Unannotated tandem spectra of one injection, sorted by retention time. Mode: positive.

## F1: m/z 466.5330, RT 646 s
466.5355 100
466.4418 14

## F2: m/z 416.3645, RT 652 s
151.0750 100
416.3647 25
150.0670 20
191.1058 17
152.0797 16
177.0908 8
123.0797 5
205.1209 3

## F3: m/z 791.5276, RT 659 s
184.0729 100
791.5298 60
788.6162 12
337.2726 10
339.2886 9
789.6069 8
508.3965 8
535.2849 8
307.2598 7
599.5092 7
185.0776 7
789.5475 7
601.5167 6
244.1559 6
195.0026 5
603.5334 5
340.2903 4
615.4941 4

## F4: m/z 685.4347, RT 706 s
685.4357 100
609.3999 2

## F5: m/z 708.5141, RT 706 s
607.3915 100
663.4487 98
551.3286 88
495.2673 49
608.3934 40
664.4595 33
552.3330 31
496.2698 21
439.2040 12
609.4014 12
665.4618 7
517.0507 6
553.3364 6
497.2788 5

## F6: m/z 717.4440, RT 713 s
306.2785 100
577.5187 39
307.2817 23
619.4757 20
717.4527 17
597.4845 16
578.5203 13
598.4896 13
573.4889 12
282.2752 8
184.0704 8
123.1152 6
574.4882 6
601.5125 6
599.5006 5
313.2755 5
120.9664 5

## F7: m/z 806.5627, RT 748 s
146.9804 100
806.5686 70
623.5048 51
747.4916 51
748.4996 29
624.5038 24
601.5168 24
184.0734 21
620.4781 16
803.5404 15
744.4578 14
602.5208 11
307.2650 7
619.4742 7
804.5441 7
502.3251 7
749.4924 6
599.4974 6

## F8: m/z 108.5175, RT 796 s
99.9478 100
90.9475 81
57.9368 68
97.0097 60
96.0098 50
87.0030 37
72.9366 31
88.0042 27
101.9465 25
106.0136 18

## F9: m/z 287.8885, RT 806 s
226.8931 100
190.8727 42
208.8841 40
206.8863 13
188.8771 11
180.8863 9
238.8887 8
200.8669 7
156.8674 7
214.8932 6
172.8595 6
189.8812 6
228.8877 6
198.9020 6
249.9112 5

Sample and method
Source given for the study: food metagenome
Mass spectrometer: maXis
Preparation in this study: Ethanol extraction of food samples; C18 reversed-phase UHPLC on a Bruker maXis Impact, positive-mode LC-MS/MS.
Sample: material: fruit blend flavor parrots & conures ML 66; extract: ethanol; method: C18 RP-UHPLC, positive mode, maXis Impact; food group: Grain_mixtures_zoo_foods_corn_base
Project: GFOP - Food - Plate15 grain
Keywords: Global FoodOmics, GFOP, food, grain, metabolome, microbiome
Accession: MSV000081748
